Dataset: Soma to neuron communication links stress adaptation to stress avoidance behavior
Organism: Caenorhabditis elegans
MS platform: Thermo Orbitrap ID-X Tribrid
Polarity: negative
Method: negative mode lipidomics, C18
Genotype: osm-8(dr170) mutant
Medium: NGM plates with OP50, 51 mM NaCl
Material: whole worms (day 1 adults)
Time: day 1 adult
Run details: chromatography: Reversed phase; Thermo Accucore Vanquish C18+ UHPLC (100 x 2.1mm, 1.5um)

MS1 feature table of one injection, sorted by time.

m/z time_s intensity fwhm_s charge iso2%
441.2128 73 5.9e4 9 - -
283.0284 73 5.7e4 11 - -
363.2389 73 5.5e4 14 - -
421.1549 74 2.5e5 12 - -
293.1794 74 1.7e5 5 - -
319.1761 74 1.6e5 15 - -
387.2386 74 1.5e5 8 - -
399.2747 74 1.4e5 27 - -
447.0632 74 1.2e5 21 - -
299.2226 74 1.2e5 20 - -
272.1219 74 1.1e5 9 - -
479.2496 74 1.0e5 18 - -
425.2904 74 7.6e4 23 - -
431.0683 74 7.2e4 9 - -
559.2758 74 7.0e4 18 - -
451.0223 74 6.9e4 6 - -
358.1948 74 6.6e4 18 - -
337.2382 74 6.4e4 17 - -
408.1506 74 5.3e4 21 - -
291.1600 74 4.4e4 17 - -
316.9787 76 6.6e4 23 - -
258.1062 76 5.9e4 9 - -
313.0971 77 1.9e5 11 - -
327.1081 77 4.2e4 33 - -
514.0181 77 4.2e4 8 - -
499.0921 79 6.0e4 12 - -
413.1967 80 2.1e5 14 - -
448.0949 80 1.4e5 17 - -
531.1570 80 3.8e4 11 - -
294.1238 82 1.8e5 9 - -
279.1089 82 7.5e4 11 - -
421.0760 82 5.7e4 12 - -
498.2626 82 5.2e4 6 - -
487.2333 82 4.8e4 12 - -
498.2188 82 4.5e4 87 - -
347.1506 83 6.0e4 6 - -
323.1497 83 3.7e4 15 - -
267.1964 86 1.6e5 14 - -
474.2622 86 6.1e4 8 - -
360.0462 88 8.1e4 11 - -
361.0440 88 7.5e4 11 - -
468.2467 88 4.8e4 15 - -
547.0768 89 1.1e5 9 - -
301.0231 89 4.8e4 11 - -
494.2235 89 4.5e4 94 - -
297.0470 91 1.0e5 14 - -
450.2621 92 1.0e5 9 - -
574.3149 92 7.3e4 9 - -
494.2884 92 6.6e4 12 - -
447.0831 92 4.6e4 14 - -
467.2432 94 1.7e5 17 - -
334.9194 94 4.2e4 8 - -
379.2484 94 3.7e4 12 - -
415.1197 95 1.4e5 14 - -
493.1360 95 9.1e4 12 - -
525.2009 95 8.5e4 11 - -
467.3375 95 3.7e4 36 - -
313.0783 97 2.6e5 14 - -
442.1387 97 2.5e5 12 1 -
379.1431 97 2.3e5 12 1 -
315.1964 97 1.8e5 17 1 -
439.1644 97 1.1e5 12 - -
362.1318 97 6.3e4 14 - -
417.1166 97 5.6e4 11 - -
314.0773 97 5.5e4 11 - -
315.0752 97 4.4e4 9 - -
539.2163 97 3.8e4 11 - -
326.2336 98 4.9e4 15 - -
279.1964 98 4.0e4 18 - -
293.0701 100 1.8e5 12 - -
354.0903 100 5.7e4 9 - -
754.3929 102 8.1e4 20 - -
350.2333 102 5.8e4 11 - -
313.1807 102 5.4e4 11 - -
411.2020 102 4.1e4 24 - -
311.1685 103 7.2e4 12 - -
508.0616 103 5.3e4 20 - -
455.2283 103 4.4e4 91 - -
445.0660 105 1.1e5 23 - -
453.1564 105 9.8e4 9 - -
507.0304 105 7.6e4 20 - -
441.1074 108 2.3e5 21 1 24
315.2539 108 9.2e4 23 - -
283.0792 108 6.2e4 12 - -
603.3025 108 4.4e4 24 - -
435.1869 108 4.1e4 114 - -
580.2653 109 5.2e4 9 - -
333.2282 109 4.5e4 12 - -
573.3282 109 4.0e4 38 - -
302.2335 112 1.3e5 9 - -
538.3148 112 1.1e5 11 - -
475.1145 112 1.0e5 9 - -
682.3332 112 7.7e4 11 - -
296.2230 112 4.8e4 11 - -
324.1164 114 8.2e4 12 - -
698.3668 114 7.9e4 20 - -
561.3279 114 3.8e4 46 - -
288.1169 114 3.8e4 50 - -
317.2120 115 1.5e5 30 1 -
421.2261 115 7.7e4 6 - -
471.2960 117 4.0e4 29 - -
436.2466 118 8.9e4 6 - -
276.1604 118 7.4e4 11 - -
293.1754 118 5.6e4 24 - -
459.1868 118 4.1e4 67 - -
474.2623 120 1.8e5 12 1 -
457.3167 120 4.1e4 32 - -
303.1534 121 1.2e5 12 - -
526.3147 121 8.5e4 9 - -
526.2577 121 4.8e4 6 - -
501.0991 121 3.8e4 8 - -
647.0702 121 3.7e4 12 - -
293.2121 123 2.4e5 20 1 -
405.2490 123 5.2e4 43 - -
339.2173 123 3.8e4 36 - -
376.2490 124 1.3e5 12 1 -
325.1841 127 9.6e4 11 - -
321.2433 127 5.7e4 32 - -
357.1186 127 4.4e4 15 - -
450.1975 127 3.9e4 30 - -
424.2467 129 1.4e5 6 1 -
346.1445 129 1.1e5 17 - -
281.2121 129 6.7e4 67 - -
388.2054 129 4.5e4 84 - -
478.2374 129 4.0e4 59 - -
258.1426 129 3.9e4 47 - -
450.2622 130 2.7e5 9 - -
351.1660 130 1.6e5 15 - -
268.2281 130 1.0e5 12 - -
369.2104 130 6.3e4 8 - -
317.1545 130 6.0e4 20 - -
288.9940 130 4.3e4 43 - -
467.3374 130 3.9e4 24 - -
267.1601 130 3.7e4 11 - -
352.2490 132 1.2e5 12 - -
501.2813 132 1.1e5 8 - -
284.1220 132 4.3e4 41 - -
756.4082 132 3.9e4 21 - -
675.1015 132 3.8e4 9 - -
552.3304 133 2.6e5 11 1 -
316.2492 133 2.1e5 12 1 -
374.0437 133 1.7e5 12 - -
375.0417 133 1.3e5 12 - -
433.0659 133 9.2e4 8 - -
309.2433 133 7.3e4 26 - -
310.2386 133 4.8e4 9 - -
309.1253 133 4.3e4 11 - -
381.2642 133 4.3e4 21 - -
420.2317 133 4.2e4 30 - -
479.2494 133 3.9e4 27 - -
257.2120 135 9.3e4 23 - -
372.2752 135 5.1e4 9 - -
565.2862 135 4.1e4 14 - -
479.2132 135 3.9e4 30 - -
516.1573 136 6.6e4 9 - -
750.3984 136 4.5e4 15 - -
607.2969 136 4.2e4 18 - -
308.1214 138 2.4e5 12 - -
378.2646 138 1.0e5 14 - -
376.1690 138 4.2e4 96 - -
438.2622 140 2.5e5 8 1 -
292.0902 140 4.0e4 9 - -
309.2797 140 3.9e4 38 - -
361.1325 141 1.7e5 21 - -
551.3069 141 4.5e4 65 - -
535.2392 141 4.4e4 53 - -
442.1386 141 4.3e4 14 - -
367.0887 143 2.6e5 27 1 -
319.2277 143 8.9e4 24 - -
650.3669 143 4.6e4 11 - -
379.1430 143 4.6e4 8 - -
547.2390 143 4.4e4 40 - -
433.3168 143 3.9e4 11 - -
489.2685 144 1.9e5 9 1 -
250.1447 144 1.4e5 15 - -
251.1481 144 4.9e4 9 - -
575.1080 146 1.3e5 11 - -
405.1855 146 5.3e4 9 - -
732.4086 146 4.8e4 18 - -
596.3338 147 7.4e4 11 - -
591.3383 147 4.2e4 37 - -
640.2840 147 3.8e4 6 - -
558.2809 149 1.4e5 8 - -
365.1815 149 6.3e4 21 - -
660.3490 149 5.5e4 8 - -
565.0673 150 1.8e5 11 - -
561.2550 150 5.3e4 41 - -
510.2188 150 4.3e4 26 - -
532.3040 152 2.0e5 8 - -
377.1639 152 6.8e4 15 - -
565.2864 152 3.7e4 12 - -
462.2424 153 4.1e4 30 - -
535.3121 153 4.0e4 82 - -
577.3227 153 3.7e4 36 - -
339.1996 155 6.4e4 17 - -
638.3665 155 4.5e4 11 - -
457.3166 155 3.8e4 26 - -
295.2277 156 2.5e5 37 1 -
430.3534 156 1.7e5 14 1 -
620.3563 156 9.2e4 6 - -
254.2204 156 3.8e4 14 - -
501.0741 158 9.5e4 26 - -
479.2132 158 4.2e4 14 - -
273.1859 159 2.1e5 15 1 -
323.2590 161 5.2e4 21 - -
676.3822 162 7.2e4 24 - -
504.2728 164 2.0e5 8 - -
282.2439 164 9.6e4 9 - -
318.2204 164 6.7e4 9 - -
469.2288 164 4.4e4 40 - -
523.2758 164 4.1e4 26 - -
404.2802 165 1.7e5 11 1 -
328.2492 165 6.9e4 9 - -
360.2752 165 5.6e4 12 - -
479.2496 165 4.9e4 32 - -
300.2544 165 4.9e4 11 - -
720.4085 167 9.3e4 15 1 -
301.1598 167 9.1e4 12 - -
506.2883 168 1.2e5 8 - -
473.2750 168 8.7e4 17 - -
575.2705 168 6.1e4 44 - -
415.1605 168 5.5e4 24 - -
507.2807 168 4.4e4 15 - -
455.3011 168 4.2e4 49 - -
409.2956 168 4.2e4 61 - -
520.2844 168 4.0e4 11 - -
328.2573 168 3.9e4 26 - -
605.3176 168 3.9e4 21 - -
284.1220 168 3.8e4 26 - -
312.2543 170 2.0e5 11 - -
372.2752 170 1.1e5 12 - -
439.1098 170 5.7e4 12 - -
379.2465 170 4.2e4 33 - -
511.3637 170 3.9e4 20 - -
648.3493 171 1.3e5 9 - -
799.0086 171 9.9e4 8 - -
441.2919 171 6.4e4 36 - -
559.2757 171 5.2e4 85 - -
443.3010 171 4.7e4 78 - -
290.1325 171 4.6e4 38 - -
607.2967 171 4.5e4 27 - -
593.3178 171 3.7e4 18 - -
599.2200 173 9.5e4 12 - -
567.1550 173 6.7e4 14 - -
485.3117 173 3.7e4 38 - -
485.2022 173 3.6e4 12 - -
487.2550 175 2.4e5 17 1 -
397.1357 175 1.5e5 15 - -
593.0988 175 1.0e5 11 - -
516.1575 175 9.6e4 21 - -
555.2790 175 5.1e4 12 - -
543.2809 175 4.7e4 52 - -
543.3174 175 4.4e4 17 - -
527.3588 175 3.8e4 8 - -
423.2026 176 2.0e5 11 - -
330.2648 176 9.9e4 11 - -
443.2473 176 6.5e4 8 - -
289.0928 176 6.1e4 114 - -
549.2550 176 5.7e4 110 - -
433.1712 176 4.9e4 105 - -
523.2758 176 4.8e4 17 - -
517.2287 176 4.7e4 114 - -
541.3743 176 4.5e4 26 - -
499.2910 176 4.1e4 15 - -
448.2267 176 4.0e4 59 - -
459.2960 176 3.9e4 97 - -
315.2176 176 3.7e4 14 - -
380.2804 178 2.6e5 11 1 -
337.1427 178 1.9e5 9 - -
603.3388 178 1.2e5 11 - -
321.2434 178 7.5e4 23 - -
752.4348 178 7.1e4 12 - -
339.1394 178 6.8e4 8 - -
702.3981 178 6.2e4 26 - -
421.2439 178 5.8e4 111 - -
650.3672 178 4.9e4 20 - -
391.2334 178 4.9e4 135 - -
557.3692 178 4.3e4 33 - -
533.3331 178 4.3e4 14 - -
458.8538 179 1.9e5 11 - -
456.8563 179 1.4e5 12 - -
469.3168 179 4.3e4 14 - -
539.2708 179 4.1e4 12 - -
389.3269 181 1.4e5 12 - -
665.3870 181 5.4e4 17 - -
768.4296 181 5.3e4 11 - -
462.2425 181 4.7e4 35 - -
615.3004 181 4.7e4 17 - -
416.0217 181 3.8e4 14 - -
597.2889 182 1.8e5 15 1 -
708.4090 182 4.4e4 9 - -
603.3019 182 3.9e4 12 - -
536.2991 184 2.2e5 8 - -
365.2120 184 2.0e5 11 1 -
543.3428 184 1.2e5 6 - -
531.2445 184 4.9e4 126 - -
459.1869 184 4.8e4 29 - -
254.2205 184 3.8e4 9 - -
429.3218 184 3.7e4 23 - -
364.2048 184 3.7e4 9 - -
492.2729 185 1.4e5 6 - -
547.3133 185 8.5e4 27 - -
330.1638 185 4.2e4 15 - -
441.3585 185 4.1e4 18 - -
665.0613 187 8.2e4 8 - -
359.2435 187 4.6e4 15 - -
554.3460 188 2.0e5 9 1 -
519.3172 188 5.1e4 17 - -
760.4398 188 4.7e4 12 - -
734.4244 190 2.5e5 12 1 -
367.0887 190 1.5e5 11 - -
350.2464 190 1.4e5 11 - -
377.1639 190 1.1e5 11 - -
437.1476 190 5.0e4 6 - -
633.3126 190 4.8e4 21 - -
287.2016 191 1.8e5 12 - -
377.2654 191 1.4e5 11 - -
360.2752 191 7.5e4 8 - -
489.3066 191 4.3e4 21 - -
365.1640 193 1.1e5 12 - -
425.1852 193 1.0e5 14 - -
563.2710 193 9.6e4 23 - -
460.3276 193 9.2e4 8 - -
642.2997 193 6.2e4 6 - -
491.2130 193 5.6e4 105 - -
1006.6846 194 2.2e5 6 - -
573.3302 194 1.8e5 9 1 -
704.4139 194 7.0e4 6 - -
436.3064 194 6.5e4 11 - -
339.1809 194 4.9e4 32 - -
373.2592 194 4.9e4 17 - -
357.1188 194 4.8e4 24 - -
429.2853 194 4.8e4 106 - -
499.2547 194 4.8e4 38 - -
258.1063 194 4.7e4 27 - -
389.1450 194 4.7e4 38 - -
631.3330 194 3.9e4 21 - -
402.2858 196 1.1e5 11 - -
666.3989 196 1.1e5 11 - -
447.1868 196 6.5e4 75 - -
257.0665 196 5.9e4 14 - -
305.1241 196 5.9e4 44 - -
311.1135 196 5.8e4 65 - -
573.2913 196 5.5e4 64 - -
416.2005 196 5.2e4 11 - -
390.2858 196 4.7e4 9 - -
559.3486 196 4.4e4 14 - -
1115.7970 197 2.1e5 8 1 -
573.3899 197 1.9e5 9 - -
513.3685 197 1.6e5 9 - -
381.1407 197 1.3e5 12 - -
662.3646 197 9.5e4 11 - -
590.3801 197 7.8e4 9 - -
529.3016 197 5.8e4 55 - -
267.1601 197 5.5e4 55 - -
646.3722 197 5.1e4 9 - -
469.2442 197 4.5e4 21 - -
288.2925 197 4.5e4 32 - -
433.1710 197 4.2e4 9 - -
649.3437 197 3.9e4 14 - -
607.2971 197 3.7e4 14 - -
524.2990 199 9.9e4 11 - -
559.3131 199 7.9e4 24 - -
515.2859 199 7.0e4 30 - -
411.2748 199 6.2e4 20 - -
485.2388 199 5.3e4 123 - -
455.2647 199 4.9e4 12 - -
605.3176 199 4.7e4 33 - -
376.1691 199 4.6e4 21 - -
477.1972 199 4.5e4 18 - -
647.3280 199 4.2e4 50 - -
310.2387 200 1.7e5 9 - -
690.3983 200 6.2e4 35 - -
342.2648 200 5.8e4 11 - -
344.2802 200 5.7e4 8 - -
295.1186 200 4.8e4 32 - -
543.2808 200 3.7e4 9 - -
443.3374 200 3.7e4 8 - -
682.3932 202 1.1e5 9 - -
696.4085 202 7.4e4 14 - -
479.2495 202 4.3e4 23 - -
638.3669 203 9.8e4 6 - -
746.4242 203 6.0e4 12 - -
564.3305 205 1.1e5 6 - -
263.2015 205 1.1e5 8 - -
585.3303 205 1.1e5 8 - -
359.2436 205 5.8e4 9 - -
278.1760 205 5.2e4 12 - -
330.1638 205 4.8e4 14 - -
560.2965 206 2.0e5 5 - -
760.4399 206 7.3e4 11 - -
499.3273 206 4.6e4 30 - -
776.4709 206 4.6e4 6 - -
431.2646 206 4.3e4 21 - -
535.3123 206 4.3e4 35 - -
288.1169 206 4.1e4 17 - -
562.3147 208 8.8e4 8 - -
693.0921 208 7.8e4 6 - -
315.2176 208 6.8e4 67 - -
418.2161 208 6.1e4 67 - -
